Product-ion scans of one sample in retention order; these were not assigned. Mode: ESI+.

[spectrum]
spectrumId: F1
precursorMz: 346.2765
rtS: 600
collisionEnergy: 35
75.0256  84
90.9763  39
93.0360  94
117.0722  67
170.2140  32
240.9332  31
304.2292  100
310.2513  30
342.2093  31

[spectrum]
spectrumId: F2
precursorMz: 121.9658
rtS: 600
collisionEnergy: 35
69.9822  85
93.0568  100

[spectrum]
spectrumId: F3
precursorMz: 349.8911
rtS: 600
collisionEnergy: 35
61.5042  24
67.4278  21
77.2240  20
87.5299  21
90.9762  82
91.8034  27
104.0016  19
173.4552  44
173.4642  100
181.6025  22

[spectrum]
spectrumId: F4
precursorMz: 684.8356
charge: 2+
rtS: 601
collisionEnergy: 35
136.0750  10
147.3378  9
147.3461  13
147.3551  12
147.3642  15
147.3720  12
147.3806  8
173.4601  18
190.9207  8
194.5914  8
197.7604  8
207.9707  8
217.9632  9
224.9250  8
280.5078  11
541.0914  10
667.5311  19
684.8359  100

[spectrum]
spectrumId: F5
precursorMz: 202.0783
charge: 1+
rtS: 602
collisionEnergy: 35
96.1345  3
120.0109  4
179.9169  3
194.8478  3
202.0769  100

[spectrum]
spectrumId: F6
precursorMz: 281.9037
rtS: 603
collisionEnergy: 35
60.3546  32
66.7490  33
75.8003  30
90.9762  100
147.3475  56
147.3571  66
147.3661  80
147.3742  51
153.0884  31
173.4589  61

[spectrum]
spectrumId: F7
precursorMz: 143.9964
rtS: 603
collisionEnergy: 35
50.0565  78
50.9834  81
98.0961  100
132.9207  79

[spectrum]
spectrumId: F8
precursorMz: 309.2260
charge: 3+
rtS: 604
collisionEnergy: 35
97.5403  25
97.6376  27
104.8379  35
112.2083  29
121.8448  32
123.6826  37
173.4605  100
187.4881  46
244.2025  49
250.4918  45
254.9054  42
324.7727  50
497.0825  53
559.9084  47

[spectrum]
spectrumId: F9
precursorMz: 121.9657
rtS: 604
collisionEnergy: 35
80.0489  81
80.9857  75
119.0039  100

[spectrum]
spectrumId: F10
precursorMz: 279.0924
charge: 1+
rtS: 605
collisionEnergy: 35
59.3611  39
68.9072  43
80.9946  46
88.6697  45
94.1390  50
147.3355  56
147.3433  52
147.3533  83
147.3619  85
147.3717  56
147.3815  48
169.7511  39
173.4592  100
232.7615  43

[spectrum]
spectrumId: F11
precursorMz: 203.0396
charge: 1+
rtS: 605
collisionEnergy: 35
62.9814  30
120.0026  33
139.1524  8
185.0291  17
203.0396  100

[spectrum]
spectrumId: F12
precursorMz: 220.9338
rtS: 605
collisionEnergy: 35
90.9762  100
96.0093  30
155.0216  40
211.7785  35

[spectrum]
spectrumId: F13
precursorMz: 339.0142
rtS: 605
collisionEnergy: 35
62.9815  8
120.0026  7
181.0575  15
203.0395  100
219.1285  6

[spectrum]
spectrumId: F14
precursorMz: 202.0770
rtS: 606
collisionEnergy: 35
53.9377  3
65.8831  3
168.1314  3
202.0770  100

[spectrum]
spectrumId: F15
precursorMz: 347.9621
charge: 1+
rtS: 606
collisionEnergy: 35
66.9867  39
159.0133  46
184.0215  45
202.0305  50
233.9688  100

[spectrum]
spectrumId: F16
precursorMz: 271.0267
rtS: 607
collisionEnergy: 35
62.9814  7
91.9911  6
162.1581  6
186.9776  6
199.0210  7
203.0397  100

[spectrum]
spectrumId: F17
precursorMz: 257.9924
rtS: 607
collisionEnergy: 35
55.9342  32
84.0246  31
95.0599  83
96.0677  66
97.0756  100
99.9810  28
127.9818  26
211.9872  48
232.0137  47
257.9922  34

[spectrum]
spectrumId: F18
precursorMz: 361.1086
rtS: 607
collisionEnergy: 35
90.9679  4
120.0026  7
185.0291  4
203.0395  100
209.1885  3
259.7507  4
295.1927  3

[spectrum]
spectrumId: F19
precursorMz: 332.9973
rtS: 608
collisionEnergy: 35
59.0367  51
203.0392  100
210.1255  56
237.0153  64
254.1214  53
261.1981  61

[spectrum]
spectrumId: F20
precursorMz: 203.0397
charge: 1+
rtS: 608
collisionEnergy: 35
59.0245  4
62.9814  30
81.8931  4
120.0026  21
121.8791  4
141.0393  5
185.0289  10
203.0396  100

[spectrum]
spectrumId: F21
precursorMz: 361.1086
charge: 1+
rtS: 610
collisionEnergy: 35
90.0749  3
120.0029  4
155.8228  3
185.0291  4
203.0396  100
352.4335  3

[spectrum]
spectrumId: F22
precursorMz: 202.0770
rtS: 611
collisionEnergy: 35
52.9466  4
66.9874  4
91.1259  3
99.0290  4
102.0908  3
156.1830  3
202.0769  100

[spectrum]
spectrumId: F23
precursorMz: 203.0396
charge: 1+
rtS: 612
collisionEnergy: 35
62.9813  34
120.0025  25
185.0290  7
203.0394  100

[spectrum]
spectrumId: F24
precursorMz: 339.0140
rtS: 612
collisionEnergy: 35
73.0315  7
82.9288  8
97.8793  8
107.1424  7
113.1142  7
181.0573  22
203.0395  100
207.9536  9
235.9223  8
265.1895  8
311.2437  10

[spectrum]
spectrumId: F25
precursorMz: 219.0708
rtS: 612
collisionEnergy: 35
57.0146  24
95.9466  19
99.1002  25
163.0186  21
219.0709  100

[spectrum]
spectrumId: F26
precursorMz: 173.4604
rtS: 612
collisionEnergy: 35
70.0647  100
102.9345  4
116.0700  92
127.0860  4

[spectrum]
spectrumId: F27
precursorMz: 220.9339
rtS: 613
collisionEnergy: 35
53.0353  59
90.9762  100
90.9865  53
123.9514  53
153.0145  57
196.1275  50

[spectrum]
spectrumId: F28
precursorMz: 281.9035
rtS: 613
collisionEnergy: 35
61.7198  50
71.1692  41
79.2018  41
90.9762  100
95.5223  39
114.2112  56
123.7873  40
147.3363  64
147.3446  47
147.3545  70
147.3632  78
147.3727  52
147.3819  47
148.7211  38
173.4565  46
173.4634  76
180.5198  49

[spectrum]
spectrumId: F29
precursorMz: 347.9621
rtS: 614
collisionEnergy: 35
67.9136  31
73.8461  32
87.0131  33
90.2018  35
90.4216  34
97.7190  33
149.5896  39
173.4572  100
173.4649  49

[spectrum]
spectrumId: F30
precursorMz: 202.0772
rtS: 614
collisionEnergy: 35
61.6942  4
74.2042  4
74.4328  4
74.7012  4
136.4834  4
160.3398  4
173.3989  3
173.4550  4
173.4625  9
197.5431  4
202.0770  100

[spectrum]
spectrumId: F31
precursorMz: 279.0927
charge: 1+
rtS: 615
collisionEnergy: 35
87.9311  100
113.9819  89
120.0218  93
248.7350  100

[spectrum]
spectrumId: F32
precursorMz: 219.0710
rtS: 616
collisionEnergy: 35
55.3546  24
97.3695  22
147.3012  20
147.3272  27
147.3449  39
147.3543  54
147.3633  40
147.3733  39
147.3824  24
173.4564  43
173.4645  47
188.1274  26
219.0710  100

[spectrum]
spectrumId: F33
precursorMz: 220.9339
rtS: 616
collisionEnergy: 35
57.8302  21
62.5239  22
90.9762  100
92.8952  23
146.1466  23
150.7574  22
162.3097  27
173.4558  50
173.4644  56
213.3679  22

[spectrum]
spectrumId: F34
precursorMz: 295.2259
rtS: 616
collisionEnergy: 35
72.9121  59
77.8900  67
90.9762  87
107.0697  61
135.1159  62
141.0422  71
158.0039  75
188.1136  65
277.2148  100

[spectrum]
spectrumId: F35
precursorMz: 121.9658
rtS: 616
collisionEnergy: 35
50.2477  49
59.3498  41
93.0569  100
104.6494  45

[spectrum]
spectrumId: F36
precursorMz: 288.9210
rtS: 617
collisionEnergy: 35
57.0696  29
66.4744  12
89.8026  12
90.9762  100
164.4886  12
171.1371  32
173.4565  42
173.4654  20

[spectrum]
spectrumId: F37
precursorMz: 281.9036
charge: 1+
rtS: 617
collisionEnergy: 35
64.0121  34
87.0437  45
90.9762  100
103.9282  39
136.0491  36
232.0393  41

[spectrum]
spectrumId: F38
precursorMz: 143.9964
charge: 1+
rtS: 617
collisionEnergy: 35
53.0295  81
72.0803  79
117.9788  100

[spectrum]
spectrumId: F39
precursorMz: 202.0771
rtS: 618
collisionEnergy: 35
84.0621  3
103.0937  3
113.9108  3
145.9666  3
202.0769  100

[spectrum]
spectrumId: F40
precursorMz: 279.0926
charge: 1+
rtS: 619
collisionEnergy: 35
68.9884  100
125.1028  89
136.9565  80
139.9642  87

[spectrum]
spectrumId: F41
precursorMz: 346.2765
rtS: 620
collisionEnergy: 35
75.0258  68
93.0362  100
101.9055  29
105.1190  31
117.0725  50
210.7825  29
216.0623  31
304.2290  69

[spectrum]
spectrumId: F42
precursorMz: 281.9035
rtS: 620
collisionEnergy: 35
58.7930  39
61.0969  38
69.8249  35
86.1728  41
88.1641  41
129.5860  40
133.4588  32
173.4582  100
183.5161  37
226.9520  40
234.8438  34

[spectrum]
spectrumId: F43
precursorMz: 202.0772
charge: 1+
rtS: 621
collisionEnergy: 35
79.3929  4
82.0741  3
99.3640  3
102.0909  4
108.5835  4
110.2345  3
111.3080  3
112.4866  3
163.2217  3
173.4598  7
202.0769  100

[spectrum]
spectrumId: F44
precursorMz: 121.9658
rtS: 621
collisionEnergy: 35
79.0538  74
87.0297  66
93.0568  100

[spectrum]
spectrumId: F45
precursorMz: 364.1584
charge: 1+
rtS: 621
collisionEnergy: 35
73.0279  4
89.0593  4
152.9048  4
169.1411  4
181.9986  4
329.3716  4
341.2118  5
364.1584  100

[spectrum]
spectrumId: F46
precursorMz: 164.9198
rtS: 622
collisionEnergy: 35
57.3349  84
57.7040  83
80.3158  100
84.3792  98
86.4222  88
105.3980  90

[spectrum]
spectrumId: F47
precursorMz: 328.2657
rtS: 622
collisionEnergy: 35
75.0256  43
89.0593  32
93.0361  57
98.9836  100
106.0219  16
201.7615  15
217.8985  18
312.8228  16
315.9323  20

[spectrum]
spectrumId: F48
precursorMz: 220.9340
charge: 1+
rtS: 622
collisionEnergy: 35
53.6725  17
54.7476  21
55.0894  19
61.4225  20
76.1073  20
90.9761  58
106.7493  19
154.5912  20
158.6576  18
162.7130  19
173.4578  100
184.1818  22
189.3780  21

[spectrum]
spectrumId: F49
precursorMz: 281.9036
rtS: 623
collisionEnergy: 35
59.3334  41
61.7327  48
84.3082  49
90.9760  89
103.1783  42
147.3355  54
147.3443  74
147.3528  98
147.3623  100
147.3720  62
147.3811  43
147.3886  42
173.4577  89
223.9626  45

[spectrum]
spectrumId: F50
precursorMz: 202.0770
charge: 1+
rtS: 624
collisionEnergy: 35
56.3499  3
78.2662  3
79.0427  3
94.1535  3
131.2329  3
131.5006  3
150.4221  3
173.4583  14
181.6158  4
196.4925  3
202.0768  100

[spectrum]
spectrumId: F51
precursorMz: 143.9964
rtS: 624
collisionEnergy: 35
59.0417  90
108.1153  100

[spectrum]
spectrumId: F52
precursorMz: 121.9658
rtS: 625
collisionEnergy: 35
50.9797  48
57.9246  45
62.9288  48
93.0569  71
94.0649  100
98.9439  44
103.0063  44

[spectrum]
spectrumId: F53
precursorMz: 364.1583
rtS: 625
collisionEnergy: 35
190.8925  16
192.8941  17
235.8923  19
348.7339  16
364.1585  100

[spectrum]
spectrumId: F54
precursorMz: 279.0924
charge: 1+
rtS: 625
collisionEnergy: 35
61.0344  74
61.9443  73
91.9715  87
149.8375  87
191.2414  100

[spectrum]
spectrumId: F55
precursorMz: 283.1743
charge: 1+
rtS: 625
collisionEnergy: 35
94.9520  30
105.8912  32
127.0860  100
145.9857  32
277.3232  36

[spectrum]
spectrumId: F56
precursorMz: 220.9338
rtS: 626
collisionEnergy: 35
66.0645  24
66.9125  23
90.9762  100
217.1572  25

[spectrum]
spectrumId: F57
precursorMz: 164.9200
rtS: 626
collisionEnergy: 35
52.0428  44
54.4993  48
85.6423  42
102.1304  58
117.1342  48
147.3320  59
147.3404  67
147.3499  72
147.3590  100
147.3674  77
147.3772  44
147.3943  43

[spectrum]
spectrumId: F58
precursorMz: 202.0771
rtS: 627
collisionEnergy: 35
66.3295  3
103.6712  3
105.4238  4
106.4832  3
123.6590  4
123.6714  3
125.2025  3
128.3385  3
173.4568  11
173.4661  6
186.8183  3
202.0769  100

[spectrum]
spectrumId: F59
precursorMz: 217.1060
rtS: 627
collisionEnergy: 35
76.0553  41
80.9474  88
155.0697  78
217.1042  100

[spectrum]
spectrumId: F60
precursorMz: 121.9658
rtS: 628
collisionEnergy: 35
93.0567  100
94.0648  53
111.9321  44

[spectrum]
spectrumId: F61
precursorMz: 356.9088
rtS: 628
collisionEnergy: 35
77.0313  45
90.9761  100
108.0259  45
145.1715  57
161.9721  44
220.9334  94
296.2934  91

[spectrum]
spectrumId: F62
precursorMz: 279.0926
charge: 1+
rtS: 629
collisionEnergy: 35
57.0807  48
57.3016  43
64.2897  39
92.6650  45
99.3472  42
103.3302  42
126.3039  49
143.8372  51
147.3449  88
147.3535  89
147.3630  100
147.3722  51
147.3822  52
156.4012  47
170.6200  44
173.4586  72
179.7615  41

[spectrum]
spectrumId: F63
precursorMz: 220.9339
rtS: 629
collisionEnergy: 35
59.2954  18
64.1012  16
84.5669  17
87.2974  14
90.9762  83
95.1171  16
124.0516  18
173.4607  100
209.7220  16

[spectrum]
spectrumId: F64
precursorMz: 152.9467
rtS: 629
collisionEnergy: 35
55.4577  46
75.5342  42
87.6643  49
88.0742  40
105.1916  42
108.0439  60
109.4781  51
147.3318  42
147.3401  72
147.3493  71
147.3589  100
147.3694  50
147.3775  65

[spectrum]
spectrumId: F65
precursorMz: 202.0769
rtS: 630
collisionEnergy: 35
102.0908  3
102.1295  3
120.0368  3
202.0769  100

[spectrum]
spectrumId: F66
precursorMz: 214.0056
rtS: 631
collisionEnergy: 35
60.0805  40
70.0929  16
83.9104  16
111.0548  56
214.0056  100

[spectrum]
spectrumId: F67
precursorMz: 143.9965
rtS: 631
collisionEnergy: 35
54.0055  52
59.0337  61
94.0298  53
98.0960  100
140.1852  70

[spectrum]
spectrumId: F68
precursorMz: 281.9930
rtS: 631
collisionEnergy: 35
87.8623  12
90.9762  21
125.9109  14
214.0054  100
220.2332  14

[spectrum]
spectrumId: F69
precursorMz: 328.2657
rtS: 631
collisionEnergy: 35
69.9626  20
71.0144  19
75.0257  49
89.0591  41
93.0362  78
98.9836  100
117.0722  29
131.0589  21
227.8237  23

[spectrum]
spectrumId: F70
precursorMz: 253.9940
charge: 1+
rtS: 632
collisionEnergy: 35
56.9484  30
87.0436  46
100.8568  25
117.9740  27
136.9781  25
225.9989  100
242.1460  31

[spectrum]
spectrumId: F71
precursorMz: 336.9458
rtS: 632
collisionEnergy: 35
154.0177  23
154.0607  26
163.9137  32
210.8559  28
246.9503  100
268.1788  27

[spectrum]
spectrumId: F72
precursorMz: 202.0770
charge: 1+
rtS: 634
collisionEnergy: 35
52.4311  3
57.9373  3
61.8528  3
62.4183  3
64.8785  3
81.4045  3
81.6003  3
90.4280  3
102.0910  4
123.6743  3
147.4057  3
150.3307  3
170.7034  3
173.4565  7
173.4651  7
202.0768  100

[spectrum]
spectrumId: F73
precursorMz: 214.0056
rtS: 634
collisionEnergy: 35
54.0251  15
80.0113  14
132.0895  14
152.0224  15
182.0573  15
195.0537  16
214.0055  100

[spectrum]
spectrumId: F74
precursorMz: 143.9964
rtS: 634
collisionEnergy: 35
53.0363  44
62.0457  43
72.0804  47
87.9729  46
98.0959  100
104.0108  47
116.9714  59

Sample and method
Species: Homo sapiens
Mass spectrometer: Obitrap ID-X Tribrid
Material: tibial bone
Decomposition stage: Skeletonised
Time: 219 days post-mortem
Clinical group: deceased body donor
Method: HILIC, positive ESI, metabolomics
Project: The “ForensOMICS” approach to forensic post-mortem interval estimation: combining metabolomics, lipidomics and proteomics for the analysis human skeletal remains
